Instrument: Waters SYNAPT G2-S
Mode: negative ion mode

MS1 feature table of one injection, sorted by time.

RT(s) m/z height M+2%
548 192.927 3.5e2 -
553 266.148 4.8e2 -
553 330.894 3.1e2 -
553 260.913 2.7e2 -
553 484.868 2.4e2 -
557 297.240 1.3e3 -
557 407.181 1.1e3 -
557 309.143 1.1e3 -
557 309.150 4.2e2 -
557 398.881 2.4e2 -
557 475.166 2.3e2 -
561 181.070 3.6e2 -
561 165.978 3.2e2 -
561 342.195 2.9e2 -
561 439.266 2.8e2 -
561 724.854 2.3e2 -
561 682.798 2.2e2 -
561 800.704 1.8e2 -
561 552.770 1.6e2 -
565 326.898 6.6e2 -
565 614.812 4.4e2 -
565 183.012 4.2e2 -
565 176.895 3.6e2 -
565 834.747 3.1e2 -
565 479.108 3.1e2 -
565 101.941 3.0e2 -
565 171.945 2.7e2 -
565 530.855 2.5e2 -
570 194.904 2.0e3 -
570 256.843 7.9e2 -
570 199.850 5.3e2 -
570 272.880 4.5e2 -
570 332.839 3.1e2 -
570 250.837 2.4e2 -
570 824.708 2.4e2 -
570 172.957 2.0e2 -
570 365.228 1.8e2 -
573 307.191 1.7e3 -
573 342.868 1.2e3 -
573 216.852 1.1e3 -
573 341.192 1.0e3 -
573 394.884 7.4e2 -
573 377.266 6.5e2 -
573 432.188 6.3e2 -
573 176.980 3.8e2 -
573 264.854 3.8e2 -
573 462.869 2.6e2 -
573 788.667 2.6e2 -
573 477.190 2.5e2 -
573 107.050 2.3e2 -
573 764.738 2.2e2 -
573 254.923 2.0e2 -
573 192.910 2.0e2 -
573 783.730 1.9e2 -
573 195.052 1.8e2 -
577 274.882 1.7e3 -
577 271.225 1.4e3 -
577 114.934 1.3e3 -
577 190.927 8.1e2 -
577 410.854 7.1e2 -
577 177.902 5.7e2 -
577 258.913 5.5e2 -
577 478.838 4.7e2 -
577 307.154 4.5e2 -
577 546.825 4.5e2 -
577 656.871 3.7e2 -
577 798.705 3.2e2 -
577 111.009 3.0e2 -
577 191.018 2.8e2 -
577 746.687 2.6e2 -
577 304.825 1.6e2 -
581 178.050 1.5e3 -
581 358.841 9.9e2 -
581 746.776 6.6e2 -
581 494.815 4.7e2 -
581 134.061 3.9e2 -
581 307.819 3.9e2 -
581 311.167 3.7e2 -
581 184.915 3.7e2 -
581 442.795 3.7e2 -
581 834.731 3.2e2 -
581 188.010 2.1e2 -
581 816.769 2.1e2 -
581 678.700 1.9e2 -
585 337.201 1.9e3 -
585 341.137 1.2e3 -
585 494.810 5.6e2 -
585 290.856 4.9e2 -
585 433.187 3.0e2 -
585 774.765 1.9e2 -
590 206.897 1.2e3 -
590 578.772 5.2e2 -
590 646.757 4.3e2 -
590 578.859 2.9e2 -
590 348.812 2.7e2 -
590 664.817 2.6e2 -
590 165.040 2.3e2 -
590 300.808 2.3e2 -
590 815.674 1.9e2 -
590 762.671 1.8e2 -
590 418.873 1.6e2 -
593 431.185 1.6e3 -
593 306.819 1.1e3 -
593 212.909 6.6e2 -
593 348.881 5.9e2 -
593 562.798 5.3e2 -
593 510.786 4.4e2 -
593 458.859 4.2e2 -
593 730.801 3.9e2 -
593 239.834 3.8e2 -
593 526.754 3.7e2 -
593 453.918 2.8e2 -
593 516.813 2.7e2 -
593 496.813 1.8e2 -
598 238.834 1.9e3 -
598 101.934 1.0e3 -
598 426.826 6.3e2 -
598 798.697 5.5e2 -
598 104.954 5.3e2 -
598 630.786 4.6e2 -
598 730.713 4.5e2 -
598 782.727 4.2e2 -
598 246.036 4.1e2 -
598 594.741 3.8e2 -
598 662.728 3.4e2 -
598 236.957 3.3e2 -
598 814.683 3.3e2 -
598 179.054 3.1e2 -
598 824.698 2.6e2 -
598 317.946 2.6e2 -
598 528.842 2.5e2 -
598 223.839 2.4e2 -
598 804.640 2.2e2 -
598 213.036 2.0e2 -
601 200.857 1.7e3 -
601 102.957 1.2e3 -
601 222.839 9.3e2 -
601 636.803 8.0e2 -
601 374.900 6.6e2 -
601 714.740 5.5e2 -
601 433.180 5.3e2 -
601 720.753 4.4e2 -
601 312.832 4.1e2 -
601 626.777 4.0e2 -
601 766.750 3.3e2 -
601 432.841 3.3e2 -
601 328.805 3.1e2 -
601 500.826 3.0e2 -
601 673.847 2.4e2 -
601 682.794 2.1e2 -
605 375.225 4.2e2 -
605 374.810 4.1e2 -
605 698.768 3.5e2 -
605 198.863 3.0e2 -
605 202.858 3.0e2 -
605 254.808 2.7e2 -
605 280.985 1.9e2 -
605 800.692 1.9e2 -
605 732.711 1.7e2 -
610 263.958 2.4e2 -
610 172.957 2.2e2 -
613 201.858 4.5e2 -
613 670.755 3.4e2 -
613 353.195 2.5e2 -
613 292.983 2.2e2 -
613 570.815 2.1e2 -
613 318.949 2.1e2 -
613 724.858 2.0e2 -
618 145.924 6.3e2 -
618 830.732 5.2e2 -
618 239.065 3.4e2 -
618 596.828 2.7e2 -
618 469.101 2.4e2 -
618 668.757 2.3e2 -
618 444.887 1.9e2 -
621 568.816 1.1e3 -
621 333.131 9.5e2 -
621 365.135 6.3e2 -
621 280.904 4.7e2 -
621 237.943 3.7e2 -
621 238.812 3.1e2 -
621 490.805 2.6e2 -
621 646.842 2.3e2 -
621 802.716 1.8e2 -
621 799.694 1.2e2 -
626 348.889 9.2e2 -
626 662.817 4.8e2 -
626 432.844 3.9e2 -
626 789.744 3.6e2 -
626 360.969 3.3e2 -
626 364.855 3.2e2 -
626 586.793 2.8e2 -
626 642.744 2.7e2 -
626 814.672 2.5e2 -
626 594.750 2.1e2 -
629 129.975 3.8e2 -
629 570.823 3.0e2 -
629 308.915 2.8e2 -
629 128.035 2.7e2 -
629 324.884 2.6e2 -
